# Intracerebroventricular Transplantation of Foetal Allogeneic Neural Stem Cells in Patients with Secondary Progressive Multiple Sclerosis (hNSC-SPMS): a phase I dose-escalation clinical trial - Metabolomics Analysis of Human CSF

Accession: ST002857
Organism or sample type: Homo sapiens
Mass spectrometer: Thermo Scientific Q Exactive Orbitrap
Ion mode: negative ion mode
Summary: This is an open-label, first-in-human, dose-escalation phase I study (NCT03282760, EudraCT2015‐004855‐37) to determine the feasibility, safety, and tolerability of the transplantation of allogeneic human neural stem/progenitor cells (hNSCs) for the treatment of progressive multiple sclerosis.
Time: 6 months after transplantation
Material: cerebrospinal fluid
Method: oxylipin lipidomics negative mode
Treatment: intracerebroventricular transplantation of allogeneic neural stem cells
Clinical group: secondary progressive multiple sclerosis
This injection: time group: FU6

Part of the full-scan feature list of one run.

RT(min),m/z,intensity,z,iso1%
3.94,271.1917,1.4e5,1,14
3.94,436.9703,1.1e5,-,-
3.94,266.1036,9.1e4,-,-
3.94,320.1903,6.4e4,-,-
3.94,562.9978,4.6e4,-,-
3.94,573.0271,2.5e4,-,-
3.95,450.0438,2.4e4,-,-
3.96,507.2238,8.0e4,1,28
3.96,283.1918,5.4e4,-,-
3.96,358.9935,3.8e4,-,-
3.96,165.0660,3.1e4,-,-
3.97,269.2124,1.8e5,-,-
3.97,307.1913,1.1e5,1,21
3.97,421.0303,9.6e4,1,24
3.97,391.2706,5.6e4,-,-
3.98,375.0247,2.2e5,1,27
3.98,357.0142,2.1e5,-,-
3.98,291.0161,1.6e5,-,-
3.98,233.0281,1.1e5,-,-
3.98,411.0013,3.7e4,-,-
3.99,285.2073,2.4e5,1,18
3.99,284.9743,4.4e4,-,-
4.00,116.9196,3.3e4,-,-
4.01,447.3118,8.9e4,-,-
4.01,323.1857,4.3e4,-,-
4.01,277.1444,4.0e4,-,-
4.01,503.0491,3.5e4,-,-
4.02,345.0684,1.4e5,-,-
4.02,414.3229,7.5e4,-,-
4.02,501.0517,6.6e4,-,-
4.02,257.2123,6.0e4,-,-
4.02,493.0691,3.6e4,-,-
4.02,511.0804,3.2e4,-,-
4.02,240.0637,1.3e5,-,-
4.02,367.0144,4.8e4,-,-
4.02,403.0485,3.8e4,-,-
4.02,241.1193,3.6e4,-,-
4.02,160.9729,3.0e4,-,-
4.03,297.5818,3.1e5,1,21
4.03,312.5067,2.8e5,-,-
4.03,381.0538,1.6e5,1,34
4.03,296.5186,1.4e5,-,-
4.03,239.0231,1.1e5,-,-
4.03,159.0085,8.6e4,-,-
4.03,416.0018,8.2e4,1,37
4.03,223.3761,6.8e4,-,-
4.03,403.1105,6.4e4,-,-
4.03,225.1107,5.9e4,-,-
4.03,343.0527,5.4e4,-,-
4.03,227.0041,5.3e4,-,-
4.03,412.0068,4.6e4,-,-
4.03,452.9707,4.2e4,-,-
4.03,395.0044,4.0e4,-,-
4.03,433.0123,4.0e4,-,-
4.03,455.9692,3.6e4,-,-
4.03,474.9630,3.5e4,-,-
4.03,507.9835,3.1e4,-,-
4.03,427.0322,3.0e4,-,-
4.03,387.0968,3.0e4,-,-
4.03,239.4453,2.6e4,-,-
4.03,301.0410,3.1e5,-,-
4.03,316.0576,2.6e5,-,-
4.03,558.0172,2.5e5,1,33
4.03,296.5095,2.4e5,-,-
4.03,680.0762,2.3e5,1,60
4.03,317.0545,2.0e5,-,-
4.03,133.0678,1.8e5,-,-
4.03,458.0011,1.5e5,1,31
4.03,413.0030,1.4e5,1,34
4.03,313.4946,1.3e5,-,-
4.03,687.3181,1.1e5,1,55
4.03,138.0259,1.1e5,-,-
4.03,353.0490,7.9e4,-,-
4.03,314.4886,7.5e4,-,-
4.03,281.0154,6.6e4,-,-
4.03,297.5075,5.8e4,-,-
4.03,457.9687,5.7e4,-,-
4.03,458.9685,5.2e4,-,-
4.03,157.1223,4.9e4,-,-
4.03,151.0785,4.8e4,-,-
4.03,264.9832,4.5e4,-,-
4.03,102.9554,3.8e4,-,-
4.03,239.1651,3.7e4,-,-
4.03,298.5025,3.7e4,-,-
4.03,361.0630,3.6e4,-,-
4.03,420.9975,3.3e4,-,-
4.03,194.0486,3.2e4,-,-
4.03,102.9320,2.7e4,-,-
4.03,238.6722,2.7e4,-,-
4.03,172.9571,2.5e4,-,-
4.03,233.1546,2.4e4,-,-
4.04,435.2962,8.8e4,-,-
4.04,126.0548,7.2e4,-,-
4.04,380.2810,6.5e4,-,-
4.04,153.0578,4.7e4,-,-
4.04,333.1385,4.2e4,-,-
4.04,222.6828,4.0e4,-,-
4.04,455.9854,3.9e4,-,-
4.04,176.0821,3.3e4,-,-
4.04,429.0476,3.2e4,-,-
4.04,179.0818,2.6e4,-,-
4.04,124.0392,2.5e4,-,-
4.04,113.0595,2.4e4,-,-
4.04,451.0228,1.1e5,1,34
4.04,525.0414,4.9e4,-,-
4.04,287.2225,4.1e4,-,-
4.04,173.0298,3.3e4,-,-
4.04,222.1244,2.9e4,-,-
4.04,430.3171,2.9e4,-,-
4.04,579.9994,2.7e4,-,-
4.04,122.0348,2.6e4,-,-
4.04,423.1930,2.4e4,-,-
4.04,207.1133,2.3e4,-,-
4.05,571.1118,2.5e4,-,-
4.05,426.2865,2.4e4,-,-
4.05,243.0533,2.2e4,-,-
4.05,212.1288,2.2e4,-,-
4.05,358.0142,2.1e4,-,-
4.05,447.9724,3.5e4,-,-
4.05,437.2906,3.1e4,-,-
4.05,283.1377,2.8e4,-,-
4.06,107.0237,2.5e4,-,-
4.06,256.2361,2.4e4,-,-
4.06,481.3646,2.2e4,-,-
4.06,183.1131,2.1e4,-,-
4.06,495.0490,2.7e5,1,39
4.06,449.0434,1.7e5,1,35
4.06,485.0200,5.3e4,-,-
4.06,487.0173,2.8e4,-,-
4.07,169.0974,3.1e4,-,-
4.07,541.0367,2.9e4,-,-
4.07,385.0814,2.5e4,-,-
4.07,393.1045,2.2e4,-,-
4.09,303.9887,4.4e4,-,-
4.09,428.3016,4.1e4,-,-
4.10,277.1810,7.0e4,-,-
4.10,464.3231,6.2e4,1,27
4.10,371.2442,6.0e4,1,30
4.10,315.1812,5.4e4,-,-
4.10,215.1649,1.0e5,1,14
4.10,569.1714,9.1e4,1,23
4.10,231.9316,2.3e4,-,-
4.10,291.0163,2.2e4,-,-
4.11,301.0233,2.9e5,-,-
4.11,425.0535,1.6e5,1,26
4.11,301.0059,1.3e5,-,-
4.11,255.1602,1.2e5,1,18
4.11,315.0217,8.7e4,-,-
4.11,302.0226,3.6e4,-,-
4.11,323.1476,3.3e4,-,-
4.11,302.0054,2.3e4,-,-
4.11,431.0328,2.4e5,-,-
4.11,419.0510,1.5e5,1,34
4.11,375.0417,9.7e4,-,-
4.11,747.3760,8.6e4,1,54
4.11,247.1702,6.2e4,-,-
4.11,433.0297,4.4e4,1,38
4.11,367.0140,4.3e4,-,-
4.11,307.1894,3.1e4,-,-
4.11,146.9376,2.3e4,-,-
4.12,285.2073,1.6e5,1,16
4.12,329.0736,4.8e4,-,-
4.12,309.2070,3.0e4,-,-
4.13,391.2857,1.1e5,1,22
4.13,525.0415,6.0e4,1,47
4.13,447.3118,2.9e4,-,-
4.13,434.9910,2.6e4,-,-
4.14,431.3178,3.7e4,-,-
4.14,412.3072,8.5e4,1,24
4.14,209.0123,7.3e4,-,-
4.14,229.1806,4.0e4,-,-
4.15,475.3067,2.0e5,1,34
4.15,497.2889,1.3e5,1,30
4.15,393.1511,6.6e4,-,-
4.15,465.2776,5.9e4,-,-
4.15,315.1347,3.4e4,-,-
4.15,387.1341,2.8e4,-,-
4.15,487.2601,2.7e4,-,-
4.15,405.1067,2.6e4,-,-
4.15,199.1698,2.4e4,-,-
4.16,277.1446,9.1e4,-,-
4.16,311.0631,5.4e4,-,-
4.16,289.9369,4.8e4,-,-
4.16,375.1462,3.2e4,-,-
4.16,575.0704,3.1e4,-,-
4.16,283.2282,2.6e4,-,-
4.16,323.1862,3.4e4,-,-
4.16,220.1466,2.2e4,-,-
4.17,387.2392,7.6e4,1,21
4.18,444.9915,3.2e5,1,30
4.18,513.0594,2.9e5,1,38
4.18,304.9645,1.8e5,-,-
4.18,423.0096,1.7e5,1,31
4.18,232.9244,8.9e4,-,-
4.18,557.0857,7.3e4,1,54
4.18,495.0491,6.1e4,1,40
4.18,627.0371,5.9e4,1,46
4.18,512.9786,5.4e4,-,-
4.18,350.9699,4.8e4,-,-
4.18,507.0285,4.2e4,1,32
4.18,305.9635,4.1e4,-,-
4.18,347.0116,3.6e4,-,-
4.18,274.9720,3.5e4,-,-
4.18,530.0497,3.5e4,-,-
4.18,434.9625,3.0e4,-,-
4.18,380.9972,2.3e4,-,-
4.18,581.0478,2.3e4,-,-
4.18,517.0309,2.3e4,-,-
4.18,417.2860,4.0e4,-,-
4.20,204.9399,2.8e4,-,-
4.20,323.1066,6.8e4,-,-
4.20,249.9782,6.2e4,-,-
4.20,795.3759,2.8e4,-,-
4.20,401.1229,2.4e4,-,-
4.20,130.9825,2.3e4,-,-
4.21,333.1363,2.9e5,1,18
4.21,271.2281,1.6e5,1,17
4.21,365.1404,9.9e4,-,-
4.21,385.3076,2.8e4,-,-
4.21,292.9954,2.6e4,-,-
4.21,355.1115,2.4e4,-,-
4.22,301.0233,3.1e5,-,-
4.22,425.0535,2.0e5,1,34
4.22,435.0820,7.5e4,1,31
4.22,479.1079,4.2e4,-,-
4.23,226.9867,6.0e4,-,-
4.23,233.0281,5.3e4,-,-
4.23,302.0225,3.7e4,-,-
4.23,439.0537,3.4e4,-,-
4.23,367.0140,3.2e4,-,-
4.23,269.0344,2.3e4,-,-
4.23,223.3756,1.1e5,1,14
4.23,349.0553,1.1e5,1,20
4.23,283.0860,8.0e4,-,-
4.23,291.0161,7.9e4,-,-
4.23,222.6833,6.1e4,-,-
4.23,414.3228,4.7e4,-,-
4.24,222.6783,7.8e4,-,-
4.24,319.1225,2.5e4,-,-
4.24,451.2294,2.2e4,-,-
4.25,383.2416,1.6e5,1,20
4.25,373.2130,3.9e4,-,-
4.25,351.2308,2.9e4,-,-
4.25,559.3853,7.2e4,1,33
4.25,243.1966,4.7e4,-,-
4.25,495.0489,4.5e4,1,37
4.26,284.9744,5.9e4,-,-
4.27,313.2386,8.4e4,1,22
4.27,445.0849,3.4e5,1,34
4.27,499.0724,2.8e5,1,35
4.27,167.0192,2.4e5,-,-
4.27,509.1005,2.0e5,1,39
4.27,463.0956,1.7e5,1,40
4.27,553.1274,6.1e4,1,51
4.27,168.0188,2.5e4,-,-
4.27,503.0667,2.4e4,-,-
4.27,389.2547,2.2e4,-,-
4.29,357.0139,1.3e5,1,30
4.29,375.0246,1.3e5,1,26
4.29,409.0220,9.3e4,1,23
4.29,277.1843,8.7e4,1,13
4.29,562.9972,5.3e4,1,42
4.29,377.0385,3.5e4,-,-
4.29,441.0329,3.4e4,-,-
4.29,391.2704,2.9e4,-,-
4.29,365.2309,2.2e4,-,-
4.29,527.0207,3.5e5,1,40
4.29,297.2436,2.6e5,1,21
4.29,311.2230,1.2e5,1,20
4.29,573.0264,8.2e4,1,51
4.29,436.9704,8.0e4,1,37
4.29,240.0637,7.0e4,-,-
4.29,171.1382,3.5e4,-,-
4.29,595.0083,3.1e4,-,-
4.29,239.1264,2.4e4,-,-
4.30,299.2231,4.0e4,-,-
4.30,195.0144,3.5e4,-,-
4.30,485.0202,5.5e4,1,41
4.30,365.0347,3.7e4,-,-
4.30,359.0108,2.4e4,-,-
4.31,282.9949,9.6e4,-,-
4.31,307.0472,5.8e4,-,-
4.31,364.2859,2.3e4,-,-
4.31,283.9943,2.2e4,-,-
4.31,464.2374,2.2e4,-,-
4.32,479.0173,2.8e4,-,-
4.32,248.0797,2.2e4,-,-
4.33,425.0536,6.9e4,-,-
4.33,525.0414,4.6e4,1,32
4.33,295.2282,3.0e4,-,-
4.33,163.0868,2.3e4,-,-
4.34,301.0232,2.0e5,-,-
4.34,317.0714,1.9e5,-,-
4.34,627.1647,1.7e5,1,44
4.34,150.9877,1.2e5,-,-
4.34,415.3178,9.8e4,1,22
4.34,387.0971,9.8e4,-,-
4.34,269.0341,8.6e4,-,-
4.34,242.0377,7.0e4,-,-
4.34,381.0536,6.1e4,-,-
4.34,243.0356,5.8e4,-,-
4.34,558.0171,4.8e4,1,34
4.34,363.0768,4.2e4,-,-
4.34,458.0009,3.9e4,-,-
4.34,353.0487,3.0e4,-,-
4.34,382.0533,2.8e4,-,-
4.34,302.0226,2.7e4,-,-
4.34,292.9952,2.7e4,-,-
4.34,541.0369,2.2e4,-,-
4.34,313.6569,1.0e5,-,-
4.34,312.4979,9.0e4,-,-
4.34,403.1104,7.6e4,1,27
4.34,413.0031,4.1e4,-,-
4.34,415.0036,3.1e4,-,-
4.34,680.0766,2.2e4,-,-
4.35,463.0593,1.4e5,1,33
4.35,517.0461,7.8e4,1,45
4.35,459.0071,7.0e4,1,22
4.35,312.5060,6.4e4,-,-
4.35,437.0249,4.4e4,-,-
4.35,318.9805,3.2e4,-,-
4.35,527.0753,2.9e4,-,-
4.35,293.2128,2.5e4,-,-
4.35,409.2728,1.3e5,1,26
4.35,299.2589,5.2e4,-,-
4.35,279.1638,4.8e4,-,-
4.35,291.1608,3.4e4,-,-
4.35,472.3394,3.1e4,-,-
4.36,585.0990,1.1e5,1,53
4.36,785.5071,2.7e4,-,-
4.36,321.1745,2.3e4,-,-
4.36,567.0882,2.2e4,-,-
4.37,225.0072,2.8e5,-,-
4.37,300.0256,2.7e5,-,-
4.37,521.0827,2.2e5,1,41
4.37,575.0702,7.7e4,1,48
4.37,448.0645,6.5e4,-,-
4.37,226.0066,3.9e4,-,-
4.37,367.0140,2.8e4,-,-
4.37,407.2572,1.3e5,1,28
4.37,377.1621,4.7e4,-,-
4.37,326.1874,2.8e4,-,-
4.38,140.0706,1.0e5,-,-
4.39,435.0822,2.0e5,-,-
4.39,165.8149,1.3e5,-,-
4.39,455.0722,9.3e4,-,-
4.39,137.0263,3.1e5,-,-
4.39,632.0357,2.0e5,1,41
4.39,166.2630,2.0e5,-,-
4.39,169.0157,1.7e5,-,-
4.39,477.1290,1.4e5,-,-
4.39,151.9873,9.1e4,-,-
4.39,532.0197,8.7e4,-,-
4.39,358.9934,7.7e4,-,-
4.39,729.1778,7.5e4,-,-
4.39,449.0607,7.1e4,-,-
4.39,437.0789,4.7e4,-,-
4.40,147.0293,3.4e5,-,-
4.40,133.9847,3.2e5,-,-
4.40,377.2730,3.2e5,1,26
4.40,153.0020,2.6e5,-,-
4.40,427.0669,2.1e5,-,-
4.40,152.9672,1.8e5,-,-
4.40,168.0189,1.8e5,-,-
4.40,224.0315,1.8e5,-,-
4.40,487.0221,1.5e5,-,-
4.40,179.0191,1.5e5,-,-
4.40,132.9760,1.4e5,-,-
4.40,409.0219,1.3e5,-,-
4.40,212.0452,1.0e5,-,-
4.40,505.0515,8.9e4,-,-
4.40,213.0426,8.9e4,-,-
4.40,156.9800,8.0e4,-,-
4.40,233.0154,7.0e4,-,-
4.40,165.5562,6.8e4,-,-
4.40,121.0395,5.0e4,-,-
4.40,101.9323,4.8e4,-,-
4.40,193.0352,1.8e5,-,-
4.40,164.5869,1.5e5,-,-
4.40,136.9720,1.4e5,-,-
4.40,301.0056,1.4e5,-,-
4.40,166.7748,9.8e4,-,-
4.40,233.0279,8.6e4,-,-
4.40,117.0180,4.5e4,-,-
4.40,108.0440,4.5e4,-,-
4.41,357.0138,2.3e5,1,25
4.41,139.0059,1.2e5,-,-
4.41,178.0978,6.9e4,-,-
4.41,221.1543,2.4e5,-,-
4.41,432.0326,1.4e5,-,-
4.41,447.0818,4.6e4,-,-
4.42,313.1646,2.6e5,-,-
4.42,137.0263,1.5e5,-,-
4.42,167.2620,4.9e4,-,-
4.43,279.1636,3.5e5,-,-
4.43,327.2542,3.5e5,1,23
4.43,187.0969,6.0e4,-,-
4.43,349.2362,5.5e4,-,-
4.43,379.1559,3.3e5,1,25
4.43,250.1447,1.4e5,-,-
